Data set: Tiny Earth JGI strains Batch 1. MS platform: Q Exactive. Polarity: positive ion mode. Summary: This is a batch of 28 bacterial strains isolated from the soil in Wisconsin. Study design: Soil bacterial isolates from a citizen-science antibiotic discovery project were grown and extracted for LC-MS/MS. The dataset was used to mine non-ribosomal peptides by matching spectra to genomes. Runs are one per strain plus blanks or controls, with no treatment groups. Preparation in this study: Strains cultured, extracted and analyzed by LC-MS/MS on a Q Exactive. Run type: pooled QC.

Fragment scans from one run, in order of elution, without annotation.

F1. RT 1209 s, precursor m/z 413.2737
70.0672 <100>; 229.1589 <60>; 269.0034 <24>; 359.2469 <21>; 186.9990 <20>;
115.0891 <19>; 104.9946 <19>; 86.0986 <19>; 211.1481 <18>; 183.1528 <16>;
360.1985 <14>; 244.1338 <13>; 413.2736 <11>; 212.1433 <11>; 72.0828 <10>;
116.0731 <10>; 230.1625 <8>; 120.0834 <8>; 217.1375 <8>; 197.1323 <7>;
215.1434 <7>; 245.1330 <6>

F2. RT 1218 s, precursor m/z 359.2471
70.0672 <100>; 229.1590 <80>; 359.2470 <80>; 269.0034 <42>; 186.9990 <35>;
211.1481 <25>; 104.9946 <24>; 86.0986 <21>; 183.1529 <19>; 115.0890 <17>;
244.1338 <16>; 72.0828 <15>; 212.1431 <14>; 116.0731 <12>; 197.1322 <11>;
149.0262 <11>; 230.1629 <9>; 326.2134 <8>; 91.0564 <8>; 217.1374 <8>;
357.1525 <8>; 215.1431 <7>

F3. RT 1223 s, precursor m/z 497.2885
70.0672 <100>; 363.1786 <61>; 251.0515 <43>; 307.1150 <42>; 497.2882 <40>;
229.1590 <34>; 104.9947 <33>; 269.0035 <30>; 186.9990 <30>; 115.0891 <15>;
364.1819 <14>; 183.1528 <14>; 86.0986 <13>; 57.0718 <13>; 419.2421 <13>;
244.1337 <11>; 360.1982 <10>; 211.1480 <9>; 64.9794 <9>; 72.0828 <8>;
441.2242 <8>; 80.9500 <7>

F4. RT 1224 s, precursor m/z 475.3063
363.1786 <100>; 70.0672 <86>; 307.1151 <69>; 251.0515 <62>; 229.1590 <49>;
269.0035 <39>; 104.9946 <24>; 186.9991 <23>; 364.1820 <22>; 419.2425 <20>;
57.0718 <19>; 115.0891 <18>; 211.1481 <15>; 86.0987 <15>; 244.1337 <14>;
308.1184 <14>; 183.1528 <13>; 360.1986 <11>; 413.2737 <11>; 441.2246 <10>;
80.9500 <10>; 64.9794 <9>

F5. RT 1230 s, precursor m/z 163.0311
98.9774 <100>; 119.0210 <56>; 116.9881 <43>; 133.0368 <33>; 101.0103 <31>;
56.9665 <13>; 134.9987 <9>; 115.0262 <8>; 121.0186 <6>; 120.0216 <6>

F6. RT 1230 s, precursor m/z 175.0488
98.9774 <100>; 119.0211 <87>; 116.9881 <49>; 133.0368 <45>; 101.0104 <39>;
134.9988 <11>; 137.0318 <9>; 121.0187 <9>; 120.0217 <8>; 115.0262 <8>;
151.0477 <5>; 82.9997 <5>; 135.0344 <4>; 134.0373 <4>

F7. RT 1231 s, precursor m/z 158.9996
98.9771 <100>; 116.9877 <39>; 119.0207 <22>; 101.0100 <15>; 133.0364 <13>;
56.9663 <10>; 115.0259 <6>; 134.9984 <5>

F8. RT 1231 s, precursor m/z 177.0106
98.9773 <100>; 116.9879 <51>; 119.0209 <39>; 133.0367 <21>; 101.0102 <18>;
134.9985 <11>; 121.0184 <6>; 120.0215 <5>; 115.0261 <4>

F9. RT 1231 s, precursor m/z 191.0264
98.9774 <100>; 116.9881 <52>; 134.9987 <12>; 133.0369 <9>; 119.0211 <6>;
56.9665 <4>

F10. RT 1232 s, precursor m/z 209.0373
98.9776 <100>; 116.9883 <45>; 134.9990 <12>; 133.0371 <7>; 119.0213 <5>

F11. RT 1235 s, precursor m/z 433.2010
405.1692 <100>; 274.9802 <53>; 387.1580 <42>; 98.9776 <31>; 70.0671 <23>;
256.9692 <22>; 86.0986 <20>; 406.1725 <18>; 80.9499 <15>; 292.9910 <13>;
116.9884 <12>; 104.9946 <11>; 269.0034 <10>; 149.0262 <10>; 72.0828 <9>;
186.9989 <8>; 234.9647 <8>; 388.1610 <8>; 91.0597 <7>; 363.1784 <7>;
401.1741 <7>; 414.9619 <7>

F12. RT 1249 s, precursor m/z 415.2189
70.0671 <100>; 229.1588 <31>; 72.0827 <31>; 86.0985 <30>; 230.1177 <20>;
116.0730 <13>; 344.1876 <13>; 136.0783 <13>; 119.0880 <13>; 120.0833 <11>;
173.1317 <10>; 245.1177 <9>; 244.1335 <9>; 201.1271 <8>; 383.2354 <6>;
227.1069 <6>; 183.1527 <5>; 217.1375 <5>; 215.1430 <5>; 155.0844 <4>;
71.0705 <4>; 169.1367 <4>

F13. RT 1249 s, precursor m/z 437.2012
70.0671 <100>; 229.1588 <32>; 72.0827 <31>; 86.0985 <31>; 344.1875 <27>;
230.1176 <22>; 245.1177 <20>; 119.0880 <17>; 116.0730 <14>; 136.0782 <12>;
120.0832 <11>; 244.1335 <10>; 173.1317 <10>; 227.1068 <10>; 201.1271 <8>;
383.2355 <7>; 183.1526 <6>; 215.1429 <6>; 217.1375 <6>; 200.1431 <5>;
345.1909 <5>; 360.1978 <4>

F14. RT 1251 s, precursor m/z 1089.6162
344.1876 <100>; 86.0985 <96>; 120.0833 <78>; 229.1588 <72>; 183.1527 <70>;
227.1068 <69>; 217.1375 <61>; 245.1328 <58>; 583.3342 <56>; 383.2355 <56>;
226.1227 <54>; 245.1175 <51>; 155.0844 <50>; 199.1115 <49>; 926.5143 <48>;
337.2293 <43>; 342.1872 <40>; 340.1676 <40>; 84.0464 <36>; 365.2247 <36>;
211.1479 <33>; 126.0575 <31>

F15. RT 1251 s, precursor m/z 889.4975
70.0671 <100>; 86.0985 <20>; 344.1874 <17>; 245.1176 <13>; 227.1067 <13>;
120.0832 <13>; 72.0827 <12>; 226.1226 <12>; 229.1587 <11>; 217.1374 <9>;
340.1674 <8>; 199.1114 <8>; 183.1526 <8>; 383.2354 <8>; 245.1327 <8>;
84.0465 <7>; 169.1366 <7>; 197.1321 <6>; 583.3343 <6>; 101.0731 <6>;
230.1174 <6>; 115.0890 <6>

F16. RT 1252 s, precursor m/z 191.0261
98.9775 <100>; 116.9882 <55>; 134.9990 <14>; 132.9607 <9>; 70.0670 <6>;
150.9715 <5>; 104.9656 <4>

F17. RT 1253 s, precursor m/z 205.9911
98.9776 <100>; 116.9883 <49>; 132.9608 <25>; 70.0671 <20>; 150.9717 <15>;
134.9991 <14>; 149.0261 <12>; 104.9656 <11>; 119.0214 <10>; 133.0371 <9>;
86.0985 <8>; 116.0730 <7>; 119.0880 <7>; 146.9768 <7>; 191.9751 <6>;
181.1006 <6>; 72.0828 <6>; 122.9444 <6>; 120.0832 <5>; 205.9915 <5>;
196.9217 <5>; 124.9413 <5>

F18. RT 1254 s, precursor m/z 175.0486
98.9774 <100>; 116.9881 <54>; 134.9988 <14>; 119.0211 <10>; 132.9606 <9>;
104.9655 <6>; 150.9714 <6>; 133.0369 <5>

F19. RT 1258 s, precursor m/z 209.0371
98.9776 <100>; 70.0671 <58>; 116.9883 <53>; 116.0730 <31>; 132.9608 <29>;
119.0880 <26>; 86.0985 <22>; 72.0828 <21>; 150.9717 <15>; 120.0832 <15>;
134.9990 <13>; 149.0261 <11>; 119.0214 <10>; 163.0212 <10>; 191.9751 <9>;
104.9656 <9>; 118.0887 <8>; 136.0782 <8>; 133.0371 <7>; 181.1005 <7>;
196.9217 <6>; 173.1317 <6>

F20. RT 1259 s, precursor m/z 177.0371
98.9774 <100>; 116.9881 <54>; 134.9988 <15>; 119.0211 <11>; 132.9606 <10>;
70.0670 <7>; 150.9714 <6>; 104.9654 <5>; 133.0369 <5>; 116.0728 <4>;
101.0104 <4>

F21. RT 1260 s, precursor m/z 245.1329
70.0671 <100>; 98.9776 <68>; 149.0262 <54>; 229.1590 <50>; 230.1178 <40>;
86.0986 <34>; 119.0881 <32>; 120.0833 <28>; 116.0731 <27>; 72.0828 <25>;
116.9884 <24>; 132.9609 <21>; 167.0372 <19>; 205.0158 <18>; 245.1333 <18>;
71.0876 <18>; 211.1481 <17>; 104.9946 <17>; 136.0783 <16>; 191.9752 <14>;
73.0488 <13>; 57.0717 <13>

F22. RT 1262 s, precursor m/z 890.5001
70.0671 <100>; 86.0985 <20>; 344.1876 <17>; 229.1588 <15>; 227.1067 <14>;
120.0832 <12>; 226.1227 <11>; 383.2355 <11>; 72.0827 <11>; 245.1176 <11>;
217.1375 <10>; 183.1526 <9>; 245.1328 <8>; 199.1114 <8>; 340.1676 <8>;
197.1321 <7>; 583.3339 <7>; 169.1367 <6>; 155.0844 <6>; 84.0464 <6>;
230.1175 <6>; 136.0782 <6>

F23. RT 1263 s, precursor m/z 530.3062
70.0671 <100>; 72.0827 <27>; 229.1588 <24>; 230.1176 <24>; 86.0985 <24>;
344.1874 <14>; 120.0832 <14>; 136.0782 <11>; 116.0730 <11>; 245.1175 <10>;
244.1335 <8>; 227.1067 <8>; 383.2355 <7>; 183.1526 <7>; 217.1375 <7>;
173.1317 <6>; 201.1271 <6>; 245.1329 <5>; 155.0843 <5>; 215.1429 <4>;
71.0704 <4>

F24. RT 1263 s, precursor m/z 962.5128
70.0671 <100>; 383.2354 <73>; 229.1587 <56>; 217.1374 <24>; 627.3608 <22>;
155.0843 <18>; 344.1873 <18>; 245.1328 <18>; 227.1067 <16>; 384.2387 <15>;
286.1810 <13>; 120.0832 <13>; 183.1526 <12>; 86.0985 <12>; 337.2291 <12>;
365.2245 <11>; 263.1436 <11>; 136.0782 <10>; 72.0827 <9>; 226.1226 <9>;
230.1174 <8>; 245.1176 <8>

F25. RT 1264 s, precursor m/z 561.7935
70.0669 <100>; 72.0826 <21>; 86.0983 <17>; 229.1583 <14>; 120.0830 <10>;
136.0780 <9>; 230.1171 <9>; 183.1523 <6>; 217.1370 <6>; 155.0840 <6>;
116.0727 <6>; 383.2345 <4>; 245.1323 <4>; 71.0703 <4>

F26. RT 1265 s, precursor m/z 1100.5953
183.1527 <100>; 155.0844 <93>; 120.0833 <88>; 337.2294 <76>; 217.1376 <73>;
229.1589 <72>; 86.0985 <67>; 245.1330 <62>; 365.2248 <46>; 230.1176 <43>;
136.0783 <43>; 252.1388 <38>; 226.1228 <38>; 227.1068 <33>; 342.1872 <32>;
344.1875 <31>; 383.2356 <30>; 583.3342 <29>; 211.1481 <27>; 594.3346 <26>;
126.0575 <24>; 926.5143 <23>

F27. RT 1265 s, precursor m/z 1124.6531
183.1527 <100>; 229.1588 <91>; 155.0844 <89>; 217.1375 <81>; 120.0833 <81>;
337.2293 <79>; 86.0985 <74>; 245.1329 <61>; 365.2247 <52>; 136.0783 <45>;
230.1176 <45>; 594.3347 <45>; 226.1227 <43>; 383.2356 <37>; 252.1388 <35>;
342.1874 <33>; 211.1480 <32>; 227.1069 <31>; 926.5138 <30>; 110.0736 <29>;
344.1875 <28>; 126.0575 <27>

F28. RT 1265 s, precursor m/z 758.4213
70.0671 <100>; 229.1588 <21>; 86.0986 <15>; 72.0828 <13>; 120.0833 <11>;
383.2356 <9>; 344.1876 <9>; 217.1375 <8>; 183.1526 <7>; 230.1177 <7>;
227.1068 <6>; 245.1330 <6>; 226.1227 <6>; 245.1177 <5>; 136.0782 <5>;
155.0844 <5>; 244.1336 <5>; 215.1430 <5>; 101.0732 <5>; 84.0465 <4>;
110.0736 <4>; 115.0890 <4>

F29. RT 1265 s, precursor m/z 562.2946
70.0671 <100>; 72.0827 <20>; 229.1588 <19>; 86.0985 <17>; 230.1176 <16>;
136.0782 <10>; 120.0832 <10>; 116.0730 <8>; 344.1875 <8>; 217.1374 <7>;
183.1526 <7>; 155.0843 <6>; 245.1176 <6>; 227.1068 <5>; 244.1335 <5>;
245.1329 <5>; 383.2354 <4>

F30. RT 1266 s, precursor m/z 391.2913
70.0671 <100>; 229.1588 <41>; 230.1177 <34>; 72.0828 <32>; 86.0985 <25>;
344.1876 <24>; 116.0730 <20>; 136.0782 <16>; 120.0832 <14>; 245.1176 <13>;
227.1068 <9>; 244.1335 <9>; 119.0880 <9>; 235.1483 <9>; 217.1375 <7>;
118.0887 <7>; 215.1430 <7>; 383.2355 <7>; 245.1330 <6>; 149.0261 <6>;
91.0595 <6>; 171.1524 <6>

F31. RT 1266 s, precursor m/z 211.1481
98.9776 <100>; 116.9883 <49>; 132.9608 <37>; 70.0671 <26>; 150.9716 <21>;
163.0211 <16>; 191.9750 <15>; 134.9990 <14>; 119.0214 <12>; 149.0261 <11>;
116.0730 <9>; 104.9656 <9>; 133.0371 <9>; 181.1005 <8>; 181.0321 <8>;
86.0985 <8>; 211.1480 <8>; 145.0002 <7>; 120.0832 <7>; 196.9216 <7>;
72.0827 <7>; 205.0157 <6>

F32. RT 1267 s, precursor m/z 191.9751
98.9775 <100>; 116.9883 <51>; 132.9608 <21>; 134.9990 <14>; 150.9716 <12>;
163.0211 <12>; 70.0671 <10>; 191.9750 <8>; 119.0213 <8>; 104.9656 <6>;
149.0261 <6>; 181.0320 <6>; 145.0001 <5>; 116.0730 <5>; 133.0370 <4>;
56.9666 <4>

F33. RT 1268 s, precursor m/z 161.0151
98.9774 <100>; 116.9881 <45>; 132.9605 <11>; 134.9988 <10>; 56.9665 <8>;
119.0211 <7>; 150.9713 <5>; 104.9654 <4>

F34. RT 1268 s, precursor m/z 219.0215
98.9776 <100>; 70.0671 <67>; 116.9883 <45>; 132.9608 <33>; 116.0730 <23>;
72.0828 <23>; 86.0985 <20>; 149.0261 <19>; 191.9751 <18>; 150.9716 <18>;
120.0832 <17>; 145.0002 <13>; 134.9991 <12>; 205.0157 <11>; 163.0212 <11>;
136.0782 <10>; 196.9217 <8>; 118.0887 <8>; 187.0118 <8>; 181.1005 <8>;
211.1479 <7>; 167.0371 <7>

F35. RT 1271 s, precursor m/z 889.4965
70.0671 <100>; 229.1587 <26>; 217.1374 <16>; 155.0843 <15>; 383.2354 <14>;
120.0832 <14>; 86.0985 <14>; 183.1526 <12>; 245.1328 <11>; 337.2291 <10>;
136.0782 <9>; 72.0827 <9>; 226.1226 <8>; 227.1067 <8>; 365.2244 <7>;
169.1366 <7>; 230.1175 <7>; 286.1811 <6>; 263.1437 <5>; 252.1386 <5>;
110.0736 <5>; 115.0890 <5>

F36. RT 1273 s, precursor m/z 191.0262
98.9775 <100>; 116.9882 <50>; 70.0670 <34>; 132.9607 <23>; 163.0210 <16>;
150.9715 <13>; 134.9989 <12>; 116.0729 <11>; 72.0827 <10>; 86.0985 <9>;
181.0320 <8>; 145.0001 <7>; 119.0213 <7>; 120.0831 <6>; 104.9655 <6>;
149.0260 <6>; 118.0886 <4>; 187.0115 <4>

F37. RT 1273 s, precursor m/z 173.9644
98.9774 <100>; 116.9881 <51>; 70.0670 <30>; 132.9606 <17>; 134.9988 <13>;
116.0728 <13>; 150.9714 <11>; 72.0826 <10>; 119.0211 <10>; 163.0209 <10>;
86.0984 <8>; 120.0830 <5>; 118.0884 <5>; 104.9654 <5>; 149.0258 <4>;
144.9999 <4>; 101.0104 <4>

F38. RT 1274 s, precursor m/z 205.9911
70.0670 <100>; 98.9775 <46>; 116.0729 <24>; 72.0827 <23>; 116.9882 <22>;
86.0984 <20>; 132.9607 <20>; 120.0831 <18>; 163.0210 <11>; 150.9715 <11>;
191.9749 <9>; 118.0886 <9>; 145.0000 <8>; 136.0781 <8>; 119.0212 <5>;
181.0319 <5>; 149.0260 <5>; 181.1003 <5>; 187.0114 <5>; 134.9989 <4>

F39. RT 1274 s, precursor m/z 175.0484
98.9774 <100>; 116.9881 <53>; 70.0670 <26>; 132.9605 <21>; 134.9988 <13>;
119.0211 <13>; 150.9713 <13>; 163.0208 <11>; 116.0728 <10>; 72.0826 <8>;
86.0984 <7>; 120.0829 <5>; 144.9999 <5>; 101.0104 <5>; 149.0258 <5>;
104.9654 <5>; 133.0368 <5>

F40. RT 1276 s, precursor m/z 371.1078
70.0671 <100>; 229.1587 <53>; 72.0827 <25>; 230.1176 <25>; 86.0985 <17>;
116.0730 <13>; 120.0832 <12>; 136.0782 <11>; 155.0843 <7>; 217.1374 <7>;
244.1334 <6>; 344.1873 <6>; 230.1622 <6>; 235.1482 <5>; 245.1329 <5>;
183.1526 <5>; 245.1175 <5>; 118.0886 <4>; 71.0704 <4>; 215.1430 <4>

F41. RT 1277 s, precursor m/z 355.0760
70.0671 <100>; 229.1588 <58>; 230.1177 <30>; 72.0828 <26>; 86.0985 <18>;
116.0730 <16>; 136.0782 <12>; 120.0832 <12>; 244.1335 <8>; 344.1875 <8>;
245.1176 <7>; 149.0261 <7>; 235.1484 <7>; 217.1375 <6>; 230.1624 <6>;
263.1435 <6>; 245.1330 <6>; 215.1430 <6>; 118.0887 <5>; 155.0844 <5>;
183.1526 <5>; 73.0488 <4>

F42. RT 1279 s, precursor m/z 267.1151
70.0671 <100>; 229.1589 <53>; 230.1178 <30>; 120.0833 <26>; 72.0828 <21>;
116.0731 <20>; 86.0986 <18>; 149.0262 <15>; 245.1330 <15>; 136.0783 <11>;
244.1337 <8>; 98.9776 <7>; 245.1178 <7>; 235.1485 <7>; 217.1376 <7>;
73.0488 <6>; 230.1626 <6>; 118.0888 <6>; 263.1436 <6>; 98.0623 <5>;
215.1432 <5>; 91.0596 <5>

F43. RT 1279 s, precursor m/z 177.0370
98.9775 <100>; 116.9882 <52>; 132.9606 <19>; 70.0670 <16>; 134.9989 <12>;
150.9715 <12>; 163.0210 <12>; 119.0212 <11>; 149.0260 <5>; 145.0000 <5>;
101.0105 <5>; 104.9655 <4>

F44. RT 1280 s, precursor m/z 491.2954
70.0671 <100>; 229.1589 <47>; 230.1177 <20>; 72.0828 <18>; 86.0986 <16>;
244.1336 <13>; 136.0783 <12>; 120.0833 <11>; 344.1875 <11>; 116.0730 <11>;
245.1176 <9>; 217.1376 <8>; 183.1527 <8>; 155.0844 <8>; 110.0736 <6>;
227.1068 <6>; 430.2638 <6>; 245.1333 <5>; 230.1625 <5>; 211.1480 <5>;
215.1430 <5>

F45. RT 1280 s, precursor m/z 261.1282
70.0672 <100>; 229.1590 <61>; 245.1330 <36>; 120.0833 <32>; 230.1178 <25>;
116.0731 <24>; 86.0986 <20>; 72.0828 <17>; 149.0262 <14>; 136.0784 <13>;
244.1337 <12>; 261.1282 <9>; 98.9776 <8>; 230.1626 <8>; 217.1376 <7>;
73.0488 <7>; 245.1179 <7>; 118.0888 <7>; 181.1007 <6>; 235.1485 <6>;
98.0624 <6>; 136.0644 <5>

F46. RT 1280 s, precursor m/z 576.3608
70.0671 <100>; 229.1589 <28>; 86.0986 <16>; 72.0828 <16>; 230.1178 <16>;
344.1877 <12>; 120.0833 <11>; 244.1337 <10>; 136.0783 <9>; 183.1528 <8>;
245.1179 <8>; 217.1376 <8>; 155.0845 <8>; 116.0731 <7>; 227.1069 <6>;
245.1334 <6>; 226.1228 <5>; 127.0892 <5>; 211.1481 <5>; 129.1049 <4>;
71.0705 <4>; 169.1369 <4>

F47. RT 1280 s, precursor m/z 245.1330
70.0671 <100>; 229.1589 <53>; 86.0986 <26>; 120.0833 <25>; 116.0730 <24>;
230.1177 <24>; 245.1330 <21>; 72.0828 <20>; 211.1480 <20>; 149.0262 <18>;
136.0783 <14>; 98.9776 <10>; 181.1006 <9>; 132.9609 <9>; 136.0644 <7>;
215.1430 <7>; 230.1625 <6>; 191.9752 <6>; 118.0887 <6>; 217.1375 <6>;
73.0488 <6>; 235.1485 <6>

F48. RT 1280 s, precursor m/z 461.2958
70.0671 <100>; 229.1589 <33>; 72.0828 <19>; 230.1177 <17>; 86.0986 <17>;
120.0833 <11>; 136.0783 <11>; 244.1336 <10>; 116.0731 <9>; 344.1877 <8>;
245.1177 <8>; 183.1527 <7>; 217.1376 <7>; 155.0844 <7>; 110.0736 <6>;
245.1332 <5>; 227.1069 <5>; 211.1481 <4>

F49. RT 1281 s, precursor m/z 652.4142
70.0671 <100>; 229.1588 <20>; 86.0985 <18>; 72.0828 <16>; 344.1876 <16>;
244.1336 <14>; 230.1176 <13>; 245.1176 <12>; 120.0833 <11>; 227.1068 <9>;
217.1375 <9>; 183.1527 <8>; 226.1227 <7>; 383.2357 <7>; 245.1331 <6>;
136.0782 <6>; 116.0730 <6>; 110.0736 <5>; 211.1480 <5>; 155.0844 <5>;
215.1430 <5>; 428.2217 <4>

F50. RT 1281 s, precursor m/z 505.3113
70.0671 <100>; 229.1588 <25>; 72.0828 <18>; 86.0985 <16>; 230.1176 <12>;
136.0783 <11>; 120.0832 <11>; 344.1875 <9>; 245.1177 <7>; 244.1335 <7>;
116.0730 <7>; 183.1527 <7>; 217.1375 <7>; 110.0736 <7>; 155.0844 <6>;
227.1068 <5>; 245.1331 <5>; 71.0704 <4>

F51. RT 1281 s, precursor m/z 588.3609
70.0671 <100>; 229.1588 <31>; 230.1177 <20>; 72.0828 <17>; 86.0986 <16>;
344.1876 <12>; 120.0833 <11>; 244.1336 <10>; 183.1527 <9>; 136.0783 <8>;
155.0844 <8>; 245.1177 <8>; 217.1376 <8>; 116.0730 <7>; 227.1068 <7>;
245.1332 <6>; 215.1430 <5>; 226.1228 <5>; 383.2355 <5>; 127.0892 <4>;
211.1480 <4>; 71.0705 <4>

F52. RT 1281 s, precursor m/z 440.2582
70.0671 <100>; 229.1587 <23>; 72.0827 <20>; 86.0985 <17>; 136.0782 <12>;
120.0832 <11>; 230.1175 <9>; 155.0843 <8>; 244.1334 <7>; 116.0729 <7>;
110.0736 <7>; 183.1526 <7>; 217.1374 <6>; 344.1873 <5>; 84.0828 <4>;
71.0704 <4>; 245.1174 <4>; 127.0891 <4>

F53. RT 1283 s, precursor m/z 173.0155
98.9774 <100>; 116.9882 <57>; 132.9606 <25>; 134.9989 <15>; 150.9714 <15>;
70.0670 <11>; 119.0212 <10>; 163.0209 <9>; 145.0000 <9>; 149.0259 <7>

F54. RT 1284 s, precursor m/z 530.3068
70.0671 <100>; 229.1588 <22>; 72.0828 <15>; 86.0985 <14>; 230.1177 <13>;
120.0832 <11>; 136.0783 <10>; 183.1527 <8>; 244.1335 <8>; 344.1877 <8>;
217.1375 <7>; 155.0844 <7>; 116.0730 <7>; 110.0736 <6>; 245.1176 <5>;
227.1068 <5>; 245.1331 <5>; 71.0705 <4>

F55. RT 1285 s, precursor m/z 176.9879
98.9775 <100>; 116.9882 <52>; 132.9607 <23>; 150.9715 <14>; 134.9989 <13>;
119.0212 <11>; 163.0210 <11>; 70.0670 <9>; 145.0000 <7>; 149.0260 <6>;
101.0105 <4>

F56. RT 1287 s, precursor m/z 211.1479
98.9776 <100>; 70.0671 <68>; 132.9608 <64>; 116.9883 <48>; 150.9717 <36>;
211.1480 <35>; 145.0002 <33>; 191.9751 <30>; 163.0212 <22>; 187.0116 <19>;
181.1005 <19>; 149.0261 <17>; 86.0985 <17>; 120.0832 <16>; 134.9990 <13>;
72.0828 <12>; 116.0730 <12>; 119.0214 <11>; 181.0321 <11>; 146.9767 <9>;
197.1321 <9>; 136.0782 <8>

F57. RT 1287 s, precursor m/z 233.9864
70.0671 <100>; 211.1480 <36>; 98.9776 <30>; 149.0262 <30>; 229.1589 <29>;
132.9608 <25>; 120.0833 <23>; 86.0986 <21>; 191.9752 <20>; 230.1178 <17>;
72.0828 <16>; 145.0003 <15>; 116.0730 <14>; 116.9883 <14>; 73.0488 <14>;
136.0783 <13>; 181.1006 <13>; 197.1322 <13>; 150.9717 <12>; 187.0117 <10>;
91.0596 <9>; 163.0212 <9>

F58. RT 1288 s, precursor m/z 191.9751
98.9775 <100>; 116.9883 <49>; 132.9607 <40>; 70.0671 <28>; 150.9716 <23>;
145.0001 <18>; 191.9750 <17>; 163.0211 <17>; 134.9989 <13>; 187.0114 <12>;
119.0213 <10>; 149.0261 <9>; 181.0320 <8>; 130.9843 <8>; 181.1004 <8>;
86.0985 <7>; 104.9655 <7>; 120.0831 <6>; 146.9766 <6>; 72.0827 <6>;
116.0729 <6>; 159.0160 <6>

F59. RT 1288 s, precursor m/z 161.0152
98.9774 <100>; 116.9882 <47>; 132.9606 <19>; 134.9989 <10>; 119.0212 <9>;
150.9714 <8>; 70.0670 <6>; 56.9665 <6>; 145.0000 <6>

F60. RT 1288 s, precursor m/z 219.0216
70.0671 <100>; 98.9776 <93>; 132.9608 <83>; 145.0002 <64>; 150.9716 <48>;
191.9751 <48>; 116.9883 <48>; 187.0116 <38>; 149.0262 <38>; 211.1480 <38>;
181.1005 <31>; 120.0832 <28>; 86.0985 <24>; 163.0211 <23>; 116.0730 <18>;
72.0828 <17>; 146.9767 <15>; 197.1321 <14>; 167.0372 <13>; 169.0006 <13>;
134.9991 <13>; 136.0782 <12>

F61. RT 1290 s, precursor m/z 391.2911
70.0671 <100>; 229.1589 <37>; 72.0828 <21>; 91.0596 <21>; 86.0986 <20>;
230.1177 <19>; 73.0488 <18>; 149.0262 <17>; 285.0148 <16>; 116.0731 <12>;
344.1876 <12>; 120.0833 <11>; 136.0783 <10>; 244.1336 <9>; 245.1177 <9>;
355.0762 <8>; 110.0737 <7>; 183.1528 <6>; 227.1069 <6>; 217.1376 <6>;
215.1432 <6>; 119.0881 <6>

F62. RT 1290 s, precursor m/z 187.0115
98.9775 <100>; 116.9882 <49>; 132.9607 <36>; 70.0670 <23>; 150.9715 <21>;
163.0210 <15>; 145.0000 <13>; 134.9989 <12>; 119.0212 <10>; 187.0113 <8>;
181.0319 <7>; 86.0984 <6>; 181.1003 <6>; 146.9765 <6>; 120.0831 <6>;
149.0261 <6>; 104.9655 <6>; 177.0369 <6>; 130.9843 <5>; 116.0729 <5>;
161.0149 <5>; 177.0102 <5>

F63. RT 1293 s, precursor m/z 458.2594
70.0672 <100>; 229.1589 <56>; 230.1178 <33>; 86.0986 <25>; 72.0828 <24>;
344.1878 <17>; 116.0731 <16>; 244.1337 <15>; 245.1177 <14>; 120.0833 <12>;
136.0783 <11>; 119.0880 <9>; 458.2595 <7>; 183.1527 <7>; 110.0737 <7>;
245.1335 <6>; 155.0844 <6>; 227.1070 <6>; 217.1375 <6>; 215.1432 <6>;
230.1625 <6>; 430.2636 <6>
